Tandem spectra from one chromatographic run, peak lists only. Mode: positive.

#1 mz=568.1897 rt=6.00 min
105.0320  30 / 149.0580  100 / 150.0612  11 / 193.0846  48 / 194.0869  12 / 341.0999  61 / 342.1019  12 / 385.1291  7

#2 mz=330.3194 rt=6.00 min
105.0318  25 / 149.0580  100 / 177.0891  21 / 192.0090  6 / 253.2072  9 / 294.3112  8 / 312.3249  41 / 313.3295  11 / 328.0764  9 / 328.3216  8

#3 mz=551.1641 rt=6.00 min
105.0320  30 / 149.0577  100 / 150.0624  7 / 164.0750  10 / 193.0854  47 / 194.0894  14 / 261.1155  14 / 341.1026  13 / 342.1021  7 / 385.1321  7

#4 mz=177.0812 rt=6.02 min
105.0325  100 / 106.0343  15 / 123.0427  50 / 124.0506  6 / 135.0421  6

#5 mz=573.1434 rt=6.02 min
105.0333  65 / 177.0925  81 / 261.1119  49 / 273.2309  39 / 293.2129  38 / 353.2818  38 / 365.1305  100 / 366.1357  58 / 385.0902  61 / 427.2375  42

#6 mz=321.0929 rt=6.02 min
106.0374  31 / 176.1147  34 / 177.0875  100 / 179.0902  26 / 197.0082  29 / 218.0732  30 / 248.1203  29 / 301.2574  28 / 305.2771  29 / 319.1525  30

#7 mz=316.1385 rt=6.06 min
105.0327  21 / 177.0896  100 / 178.0934  12

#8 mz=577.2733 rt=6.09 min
105.0320  35 / 111.0430  6 / 123.0426  6 / 177.0891  100 / 178.0919  9 / 255.1560  7 / 377.1941  14

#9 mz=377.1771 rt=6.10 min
105.0324  55 / 111.0430  13 / 123.0420  11 / 129.0527  8 / 177.0901  100 / 178.0921  9 / 183.0990  14 / 201.1113  14 / 255.1556  12 / 375.2267  11

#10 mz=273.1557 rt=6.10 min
101.0565  41 / 102.0619  21 / 109.0995  20 / 111.0420  100 / 129.0522  80 / 137.0945  21 / 193.1540  27 / 201.1113  87 / 220.0153  22 / 257.2455  34

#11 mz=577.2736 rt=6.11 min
105.0320  29 / 111.0429  20 / 121.1062  10 / 123.0431  21 / 132.1077  12 / 177.0892  100 / 256.1606  9 / 317.1287  15 / 378.1909  10 / 485.2907  8

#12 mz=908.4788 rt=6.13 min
111.0426  33 / 129.0536  26 / 201.1105  100 / 202.1139  13 / 273.1681  44 / 401.2151  19 / 473.2735  26 / 801.4274  13 / 873.4830  26 / 891.4965  13

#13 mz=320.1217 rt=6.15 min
105.0333  47 / 121.1009  48 / 177.0863  52 / 185.0080  51 / 186.0123  52 / 201.1102  44 / 257.0656  68 / 275.0795  100 / 276.0818  60 / 318.1343  60

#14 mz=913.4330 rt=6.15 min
111.0401  55 / 201.1153  86 / 273.1666  64 / 401.2131  98 / 441.2049  72 / 495.2519  48 / 641.3126  100 / 643.3242  50 / 695.3630  48 / 911.5292  70

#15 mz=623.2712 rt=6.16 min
177.0887  48 / 201.1124  53 / 321.1065  45 / 322.2439  43 / 337.1022  48 / 365.1310  60 / 602.3217  70 / 603.3260  100 / 604.3336  57 / 620.3478  64

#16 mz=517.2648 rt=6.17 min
101.0581  56 / 105.0306  59 / 111.0402  54 / 129.0506  54 / 178.0939  41 / 201.1120  54 / 227.1246  46 / 321.1076  100 / 455.2332  44 / 481.3448  49

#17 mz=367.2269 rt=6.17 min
365.1346  100

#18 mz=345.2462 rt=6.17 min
101.0602  7 / 105.0318  34 / 106.0341  8 / 111.0423  9 / 129.0525  52 / 147.0622  13 / 163.0740  100 / 164.0785  14 / 255.1938  23 / 256.1973  7

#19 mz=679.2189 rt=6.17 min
163.0757  9 / 337.1017  54 / 337.2049  6 / 338.1076  16 / 353.2109  7 / 365.1338  100 / 366.1362  20 / 367.2447  24 / 368.2471  9 / 375.2284  6

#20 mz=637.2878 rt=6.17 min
141.1079  11 / 337.1034  100 / 337.2027  13 / 338.1018  26 / 367.2440  10 / 488.2126  9 / 565.2585  11 / 616.3384  10 / 617.3439  21 / 634.2684  12

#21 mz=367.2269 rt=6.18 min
177.0897  11 / 365.1345  100

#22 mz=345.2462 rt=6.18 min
101.0582  6 / 105.0321  28 / 111.0415  14 / 127.1440  4 / 129.0531  32 / 147.0624  7 / 163.0741  100 / 164.0760  11 / 255.1932  18 / 256.1971  5

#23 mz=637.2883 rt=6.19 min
107.0471  14 / 123.0438  13 / 336.1255  17 / 337.1033  100 / 337.2029  29 / 338.1044  39 / 342.1675  15 / 355.2128  28 / 365.1309  23 / 367.2419  18

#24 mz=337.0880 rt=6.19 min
115.0789  29 / 123.0460  35 / 139.0170  29 / 167.1709  29 / 176.1517  29 / 189.1573  28 / 209.0668  30 / 254.0302  29 / 335.1228  100 / 335.2157  31

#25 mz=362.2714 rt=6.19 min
105.0320  45 / 106.0351  7 / 129.0521  16 / 163.0735  100 / 164.0762  15 / 177.0893  30 / 243.1575  5 / 255.1945  20 / 273.2013  7 / 274.2068  5

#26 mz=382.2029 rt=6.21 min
105.0318  15 / 106.0339  5 / 123.0416  5 / 177.0894  100 / 178.0915  15 / 243.1586  15

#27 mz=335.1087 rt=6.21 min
91.0565  45 / 149.0574  100 / 150.9775  26 / 167.1838  25 / 177.0865  29 / 193.0436  27 / 213.1572  27 / 281.0152  28 / 293.2096  26 / 315.2612  26

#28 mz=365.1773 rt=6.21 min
112.1146  15 / 129.0531  20 / 171.0976  17 / 177.0890  100 / 226.1084  15 / 235.1111  15 / 243.0968  24 / 243.1562  22 / 255.1918  16 / 363.2513  19

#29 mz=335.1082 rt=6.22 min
105.0323  100 / 106.0345  32 / 143.0118  23 / 149.0253  24 / 149.0592  60 / 150.0613  69 / 201.1207  23 / 217.0801  34 / 333.1646  23 / 333.2403  44

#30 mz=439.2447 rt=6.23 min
129.9664  81 / 159.9831  93 / 177.9773  100 / 260.2472  81 / 299.1084  81 / 312.2013  93 / 338.2515  81 / 368.1209  100 / 379.2508  96 / 384.3086  85

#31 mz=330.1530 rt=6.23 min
91.0529  14 / 105.0329  32 / 106.0335  8 / 149.0223  28 / 149.0586  100 / 150.0228  8 / 152.0617  8 / 177.0907  10 / 205.0819  15 / 287.1679  8

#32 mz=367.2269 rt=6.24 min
365.1344  100

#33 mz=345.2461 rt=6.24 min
101.0584  11 / 105.0320  29 / 111.0429  31 / 129.0523  100 / 147.0643  17 / 163.0738  69 / 164.0781  11 / 255.1936  11 / 308.3316  7 / 326.3398  11

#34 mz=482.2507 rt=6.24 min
105.0328  9 / 143.1052  100 / 144.1078  11 / 177.0896  47 / 178.0921  5 / 343.2121  4

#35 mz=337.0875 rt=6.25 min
101.9484  66 / 149.0199  74 / 160.9906  100 / 167.0426  80 / 276.1475  66 / 313.2033  71 / 319.1807  71 / 335.1266  83 / 335.1800  66 / 335.2525  71

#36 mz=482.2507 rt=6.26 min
105.0316  10 / 143.1048  100 / 144.1087  12 / 177.0893  27 / 271.1492  5 / 395.2014  6

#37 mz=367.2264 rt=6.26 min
365.1340  100 / 365.3554  5

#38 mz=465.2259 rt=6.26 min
105.0315  28 / 135.0772  13 / 143.1049  100 / 144.1075  18 / 177.0889  49 / 201.1073  12 / 293.2131  13 / 343.2064  14 / 377.1974  11 / 463.2992  15

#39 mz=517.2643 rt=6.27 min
82.9565  47 / 101.0610  59 / 139.1109  47 / 143.0173  78 / 149.0926  53 / 279.2450  49 / 321.1039  88 / 338.9207  53 / 481.3506  100 / 494.2010  61

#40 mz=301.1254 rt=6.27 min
105.0342  34 / 113.0588  18 / 149.1290  20 / 177.0894  100 / 178.0934  60 / 276.2595  16 / 281.0486  21 / 285.1698  18 / 285.2470  21 / 299.0595  72

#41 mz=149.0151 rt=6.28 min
93.0373  9 / 105.0317  23 / 105.0530  5 / 107.0677  6 / 111.0435  5 / 121.0273  100 / 122.0360  5 / 130.0797  5

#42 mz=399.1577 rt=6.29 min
105.0317  43 / 131.1089  9 / 169.0476  9 / 177.0894  100 / 178.0931  22 / 214.0842  9 / 277.1390  21 / 291.0451  9 / 317.1421  9 / 353.2469  11

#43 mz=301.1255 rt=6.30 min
105.0330  27 / 106.0355  20 / 177.0891  100 / 205.0150  17 / 258.2493  26 / 281.0507  56 / 282.0557  26 / 285.2720  43 / 299.0575  74 / 299.1426  18

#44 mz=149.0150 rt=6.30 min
94.0382  16 / 101.0690  13 / 105.0308  30 / 107.0822  16 / 113.9599  17 / 116.0536  18 / 121.0269  100 / 129.0545  21

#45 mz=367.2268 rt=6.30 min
131.1064  7 / 309.2786  8 / 353.2464  5 / 365.1341  100

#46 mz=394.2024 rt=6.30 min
105.0314  20 / 177.0892  100 / 177.1189  6 / 178.0927  28 / 183.1008  9 / 227.2012  14 / 252.1453  6 / 255.1571  24 / 377.1963  7 / 391.2794  6

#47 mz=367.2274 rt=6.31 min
365.1349  100

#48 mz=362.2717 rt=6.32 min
101.0576  10 / 105.0330  28 / 111.0431  15 / 129.0529  55 / 147.0634  10 / 163.0739  71 / 201.1112  9 / 255.1938  100 / 256.1976  26 / 273.2037  28

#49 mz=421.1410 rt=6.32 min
127.0725  11 / 149.0251  11 / 227.2025  20 / 228.2080  11 / 263.2063  11 / 321.2983  12 / 325.1443  11 / 341.2641  100 / 342.2642  34 / 403.3044  11

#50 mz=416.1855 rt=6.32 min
105.0314  20 / 133.0855  12 / 151.0957  53 / 177.0894  100 / 178.0928  18 / 277.1393  15 / 289.1456  9 / 319.2276  13 / 319.2820  69 / 320.2849  23

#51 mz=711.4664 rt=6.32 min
353.2419  12 / 365.1331  72 / 366.1373  18 / 367.2429  100 / 368.2472  31 / 369.2407  6 / 371.1620  5 / 399.1744  6 / 709.2698  5 / 709.4269  5

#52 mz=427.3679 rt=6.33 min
324.3246  100 / 325.3272  21

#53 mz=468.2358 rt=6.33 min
105.0317  17 / 123.0436  5 / 129.0893  60 / 130.0913  6 / 177.0899  100 / 178.0930  10 / 329.1927  12 / 330.1952  8 / 377.1931  15 / 451.2298  4

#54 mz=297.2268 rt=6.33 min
123.0443  18 / 123.1150  26 / 127.1089  20 / 169.1208  92 / 177.0899  47 / 251.2354  29 / 257.2440  32 / 261.2236  20 / 279.2322  100 / 280.2307  18

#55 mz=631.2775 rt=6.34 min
92.0534  14 / 105.0331  35 / 107.0809  14 / 149.0568  27 / 247.1412  21 / 253.1913  13 / 319.2172  18 / 337.1022  100 / 366.0865  14 / 403.2363  13

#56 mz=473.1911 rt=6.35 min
105.0325  44 / 123.0422  12 / 149.0583  100 / 150.0600  5 / 172.1147  7 / 177.0888  61 / 178.0924  12 / 197.0920  7 / 331.2055  5 / 349.1620  13

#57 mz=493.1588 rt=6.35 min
105.0320  100 / 149.0589  46 / 209.1272  20 / 273.1711  24 / 371.1479  21 / 374.2068  28 / 419.1780  24 / 449.2701  21 / 453.1708  28 / 491.3275  24

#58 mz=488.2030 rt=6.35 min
105.0323  30 / 149.0582  100 / 150.0620  13 / 177.0891  72 / 178.0923  11 / 349.1623  28 / 350.1638  7 / 419.1782  7

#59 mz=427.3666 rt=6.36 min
109.0995  4 / 113.0575  5 / 141.0191  4 / 177.0913  11 / 213.0817  4 / 215.0860  4 / 255.1564  4 / 324.3252  100 / 325.3255  16 / 330.0142  4

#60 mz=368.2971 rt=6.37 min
106.0837  100 / 109.0995  8 / 193.0242  10 / 307.2596  32 / 324.3228  10 / 328.2026  12 / 333.2094  11 / 345.2032  20 / 350.2503  8 / 366.1372  42

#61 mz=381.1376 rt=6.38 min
105.0315  26 / 177.0889  39 / 185.0103  13 / 201.1108  25 / 257.0674  33 / 273.1751  14 / 275.0767  61 / 363.3133  16 / 379.1124  20 / 379.1481  100

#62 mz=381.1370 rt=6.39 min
163.1340  6 / 177.0915  9 / 213.0845  8 / 257.0682  9 / 273.1651  7 / 339.1487  9 / 340.1660  8 / 365.2687  7 / 366.2612  8 / 379.1517  100

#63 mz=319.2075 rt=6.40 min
107.0697  52 / 147.0265  46 / 149.0585  43 / 179.0901  50 / 211.2060  46 / 253.0835  52 / 265.2492  100 / 275.1699  43 / 283.2692  72 / 285.2358  65

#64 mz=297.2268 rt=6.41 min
135.1164  18 / 149.0934  20 / 153.1252  54 / 161.0939  22 / 177.0897  33 / 233.2245  27 / 251.2343  26 / 257.2453  32 / 261.2193  44 / 279.2296  100

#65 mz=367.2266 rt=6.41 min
243.0963  5 / 324.3243  5 / 365.0483  5 / 365.1338  100

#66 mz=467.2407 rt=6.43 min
105.0335  25 / 163.1275  17 / 177.0896  100 / 178.0902  11 / 255.1599  12 / 345.2245  13 / 349.1644  18 / 350.1642  7 / 385.2884  24 / 386.2963  9

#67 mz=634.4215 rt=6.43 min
105.0322  26 / 111.0393  11 / 177.0896  100 / 337.1011  33 / 338.1057  21 / 377.1954  31 / 378.2018  21 / 617.4185  35 / 618.4218  18 / 631.4301  12

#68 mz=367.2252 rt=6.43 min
243.0980  6 / 365.1340  100

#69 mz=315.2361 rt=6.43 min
91.0532  13 / 105.0322  43 / 121.0966  13 / 135.1142  12 / 149.0580  100 / 177.0894  95 / 205.1937  19 / 206.1916  14 / 223.2058  13 / 297.2409  14

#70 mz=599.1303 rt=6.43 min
149.0585  20 / 163.0750  20 / 251.0439  83 / 252.0503  18 / 291.0753  100 / 292.0816  26 / 349.1202  94 / 350.1188  24 / 595.3799  16 / 596.3844  32

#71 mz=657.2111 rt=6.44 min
105.0327  100 / 163.0731  37 / 177.0888  79 / 178.0914  25 / 240.1495  20 / 337.1044  22 / 365.1344  50 / 459.2816  22 / 626.8866  20 / 654.2368  22

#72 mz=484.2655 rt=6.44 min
105.0320  21 / 111.0445  12 / 123.0416  7 / 177.0900  100 / 178.0903  14 / 345.2256  13 / 346.2267  7 / 349.1640  18 / 350.1649  8 / 467.2623  9

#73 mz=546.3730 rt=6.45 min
147.0762  18 / 177.1107  24 / 247.2056  22 / 335.2542  23 / 336.2604  20 / 337.1043  34 / 403.2334  39 / 493.3393  15 / 529.3727  100 / 530.3802  39

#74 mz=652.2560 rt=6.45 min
105.0339  10 / 177.0903  78 / 337.1037  100 / 338.1051  15 / 339.1081  7 / 365.1361  7 / 375.9780  6 / 377.1931  16 / 378.1959  7 / 639.4735  8

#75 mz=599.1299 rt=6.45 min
105.0312  46 / 106.0354  34 / 149.0576  57 / 163.0739  100 / 193.0840  40 / 251.0457  62 / 291.0759  67 / 341.0989  74 / 349.1226  48 / 365.1365  57

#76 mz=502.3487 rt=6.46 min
121.0614  26 / 133.0862  14 / 165.0897  15 / 291.2280  12 / 335.2531  25 / 359.2059  52 / 360.2101  26 / 485.3442  100 / 486.3464  38 / 487.3546  13

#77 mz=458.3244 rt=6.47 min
201.1103  39 / 203.1868  11 / 313.2348  32 / 315.1800  100 / 316.1835  33 / 335.2532  12 / 441.3209  67 / 442.3215  25 / 455.2758  16 / 456.2798  20

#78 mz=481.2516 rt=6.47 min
119.0823  57 / 141.1093  59 / 177.0868  96 / 181.0912  65 / 183.2137  55 / 283.1762  100 / 463.3591  67 / 465.3760  61 / 479.2750  76 / 479.3385  69

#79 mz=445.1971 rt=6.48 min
135.0423  48 / 177.0899  88 / 177.1137  44 / 178.0940  50 / 179.0053  50 / 283.1693  46 / 346.1698  56 / 361.1054  44 / 415.3390  56 / 443.3351  100

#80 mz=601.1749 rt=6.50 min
105.0339  32 / 149.0575  28 / 163.0751  35 / 221.1389  33 / 233.0783  75 / 261.1100  40 / 321.1096  26 / 342.1055  25 / 365.1323  100 / 369.2587  23

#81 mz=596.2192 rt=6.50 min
105.0323  43 / 149.0584  100 / 150.0627  15 / 163.0745  97 / 193.0856  29 / 194.0867  11 / 221.1170  21 / 341.0998  71 / 369.1335  18 / 399.1376  11

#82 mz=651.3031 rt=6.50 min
149.0588  14 / 184.0681  14 / 337.1021  100 / 338.1015  30 / 339.1078  11 / 365.1320  19 / 429.3203  11 / 631.3540  14 / 632.3670  12 / 648.3854  12

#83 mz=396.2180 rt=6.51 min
105.0317  18 / 111.0433  6 / 123.0411  5 / 129.0511  7 / 177.0897  100 / 178.0911  18 / 185.1167  6 / 257.1728  9 / 258.1758  5 / 377.3247  5

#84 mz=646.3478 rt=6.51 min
101.0575  11 / 111.0431  27 / 129.0540  27 / 201.1068  13 / 337.0996  22 / 629.3519  100 / 630.3547  40 / 631.3580  15 / 632.3556  11 / 637.9378  16

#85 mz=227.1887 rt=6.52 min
109.1000  21 / 121.0988  31 / 125.0957  30 / 135.1172  23 / 139.1116  36 / 149.1314  22 / 191.1783  100 / 192.1804  17 / 209.1881  52 / 225.0880  17

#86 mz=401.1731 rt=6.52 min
127.0737  16 / 149.0587  16 / 163.0737  18 / 177.0876  20 / 192.9746  27 / 258.1825  18 / 282.1263  16 / 296.1927  18 / 339.2357  19 / 399.3039  100

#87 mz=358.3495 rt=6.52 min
105.0313  38 / 123.1189  6 / 129.0538  7 / 163.0739  100 / 164.0773  8 / 177.0892  10 / 310.3456  10 / 340.3572  82 / 341.3595  20 / 356.2836  7

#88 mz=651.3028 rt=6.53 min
147.0798  6 / 163.0733  8 / 267.1203  6 / 321.1233  6 / 337.1026  100 / 338.1066  26 / 351.1889  8 / 365.1270  10 / 648.9153  5 / 649.4349  10

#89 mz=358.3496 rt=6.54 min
105.0324  29 / 129.0518  8 / 130.0547  6 / 163.0740  100 / 164.0745  16 / 201.1087  7 / 340.3546  35 / 341.2661  15 / 341.3633  12 / 356.2770  6

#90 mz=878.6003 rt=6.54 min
117.0839  68 / 127.0768  79 / 133.0877  68 / 137.0922  68 / 199.1180  74 / 401.1667  68 / 444.7808  68 / 473.2756  68 / 491.3278  68 / 861.6231  100

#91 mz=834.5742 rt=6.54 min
185.0158  55 / 219.1315  57 / 334.9937  55 / 359.2938  67 / 476.2935  69 / 511.2197  67 / 643.8198  60 / 817.5760  88 / 818.5930  79 / 832.3830  100

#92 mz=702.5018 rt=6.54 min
105.0341  25 / 161.1115  13 / 163.0743  31 / 164.0750  16 / 284.2808  14 / 337.0957  20 / 343.1531  36 / 358.3654  17 / 365.1354  100 / 685.5257  16

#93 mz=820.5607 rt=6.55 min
175.0978  50 / 195.0875  48 / 269.0994  48 / 271.2574  77 / 337.1064  77 / 452.3221  65 / 803.5685  100 / 804.5760  62 / 817.6089  63 / 818.5775  58

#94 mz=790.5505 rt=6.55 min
105.0317  31 / 133.0876  43 / 337.1087  43 / 389.2316  29 / 445.1535  32 / 449.2600  29 / 739.4566  33 / 757.4929  35 / 773.5625  100 / 774.5609  67

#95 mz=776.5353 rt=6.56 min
111.0392  47 / 117.0887  48 / 193.1234  36 / 221.1283  35 / 271.2592  43 / 496.3905  38 / 569.2715  36 / 759.5435  100 / 760.5453  52 / 773.5580  39

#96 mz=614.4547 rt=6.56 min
105.0325  26 / 135.0802  25 / 177.1093  26 / 316.2939  21 / 337.0999  42 / 362.7310  19 / 415.2492  30 / 595.2234  35 / 597.4567  100 / 598.4606  63

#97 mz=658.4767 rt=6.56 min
177.1108  31 / 338.1009  23 / 353.2068  23 / 358.3640  29 / 365.1344  60 / 381.2604  57 / 639.4144  26 / 640.4166  25 / 641.4807  100 / 642.4871  36

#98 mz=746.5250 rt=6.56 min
177.1138  90 / 265.1608  46 / 359.3047  46 / 381.2560  56 / 427.1490  62 / 483.3569  62 / 547.3370  62 / 729.5360  100 / 730.5334  75 / 744.5507  59

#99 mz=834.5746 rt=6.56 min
133.0866  56 / 183.1167  58 / 225.1017  71 / 383.2484  60 / 700.3903  67 / 706.8083  62 / 817.5883  100 / 818.5933  89 / 831.3568  64 / 832.3536  58

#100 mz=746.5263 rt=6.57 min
133.0815  33 / 221.1385  23 / 315.2855  31 / 381.2546  36 / 382.2604  26 / 520.3307  31 / 608.2745  23 / 729.5406  100 / 730.5392  31 / 744.5381  27

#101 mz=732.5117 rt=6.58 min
133.0824  30 / 219.1245  34 / 365.1341  100 / 366.1302  29 / 389.2374  38 / 400.1873  28 / 715.5159  68 / 729.4332  32 / 729.5322  53 / 730.5453  30

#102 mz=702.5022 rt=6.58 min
105.0319  19 / 133.0859  18 / 343.1550  26 / 365.1337  100 / 371.2317  24 / 381.2608  26 / 389.2437  31 / 503.2932  21 / 685.5083  52 / 686.5085  29

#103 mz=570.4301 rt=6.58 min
127.1439  22 / 133.0846  18 / 225.0241  13 / 266.1685  20 / 295.2417  15 / 371.2282  22 / 551.4024  14 / 553.4272  100 / 554.4301  39 / 567.4656  17

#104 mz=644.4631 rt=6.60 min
105.0306  23 / 133.0832  51 / 177.0880  38 / 177.1087  34 / 301.1645  23 / 365.1306  21 / 459.2850  34 / 627.4670  100 / 628.4747  48 / 641.4807  21

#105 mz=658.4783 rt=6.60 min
133.0845  54 / 265.1629  26 / 365.1292  28 / 459.2809  30 / 460.2796  23 / 561.3970  59 / 562.3979  33 / 641.4799  100 / 642.4856  29 / 643.4932  31

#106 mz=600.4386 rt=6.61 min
177.1081  17 / 221.1367  14 / 257.2460  23 / 261.1092  13 / 365.1347  32 / 372.2209  15 / 415.2532  18 / 517.3662  18 / 583.4395  100 / 584.4410  32

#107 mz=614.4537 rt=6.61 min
105.0321  24 / 221.1392  30 / 309.1857  23 / 371.2319  20 / 415.2514  28 / 416.2541  23 / 577.3194  22 / 597.4562  100 / 598.4578  65 / 599.4603  30

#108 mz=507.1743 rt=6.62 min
105.0326  65 / 113.1314  49 / 133.0845  65 / 177.1106  67 / 199.1223  100 / 265.1560  47 / 271.2592  47 / 327.2039  66 / 406.2444  35 / 505.2984  41

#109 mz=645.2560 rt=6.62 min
177.0860  30 / 302.1690  25 / 393.3542  41 / 411.3580  52 / 429.3701  100 / 430.3723  38 / 451.1936  27 / 561.3763  29 / 562.3972  34 / 637.9279  34

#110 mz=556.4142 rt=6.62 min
133.0836  23 / 177.1109  18 / 201.1101  26 / 257.2455  15 / 273.1668  19 / 301.2687  16 / 371.2250  20 / 448.2329  17 / 539.4133  100 / 540.4152  30

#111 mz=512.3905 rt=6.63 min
133.0850  16 / 177.1088  11 / 221.1372  7 / 257.2449  16 / 283.1753  7 / 301.2711  8 / 327.2001  20 / 495.3872  100 / 496.3913  31 / 497.3946  8

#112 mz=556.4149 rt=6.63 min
177.1104  24 / 201.1105  42 / 273.1682  34 / 301.2686  21 / 328.1842  41 / 371.2248  54 / 448.2338  31 / 539.4136  100 / 540.4167  43 / 554.3303  25

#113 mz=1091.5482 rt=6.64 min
111.0417  34 / 129.0531  35 / 201.1106  100 / 273.1675  63 / 401.2149  34 / 473.2709  24 / 601.3116  28 / 673.3790  32 / 1073.5891  36 / 1074.5919  39

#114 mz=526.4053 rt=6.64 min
133.0845  23 / 177.1082  6 / 221.1345  10 / 227.2317  9 / 315.2870  7 / 327.2004  49 / 328.2030  8 / 509.4026  100 / 510.4054  22 / 511.4062  9

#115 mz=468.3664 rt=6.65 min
133.0846  22 / 177.1108  15 / 221.1389  8 / 257.2452  18 / 283.1739  24 / 301.2711  5 / 451.3610  100 / 452.3646  23 / 453.3709  7

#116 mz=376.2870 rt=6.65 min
111.0425  26 / 129.0529  73 / 147.0626  18 / 201.1106  70 / 215.1255  48 / 255.1941  58 / 269.2088  64 / 341.2659  100 / 342.2684  39 / 359.2789  24

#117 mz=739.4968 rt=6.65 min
381.2592  100 / 382.2622  25 / 644.4924  4 / 737.3155  12

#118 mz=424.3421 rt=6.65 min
133.0841  16 / 177.1098  12 / 213.2170  7 / 239.1472  31 / 257.2438  11 / 301.2718  5 / 407.3354  100 / 408.3367  24 / 409.3407  5

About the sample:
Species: Homo sapiens
MS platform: maXis
Preparation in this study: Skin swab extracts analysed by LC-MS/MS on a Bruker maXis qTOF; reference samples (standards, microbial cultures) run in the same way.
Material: skin swab
Dataset: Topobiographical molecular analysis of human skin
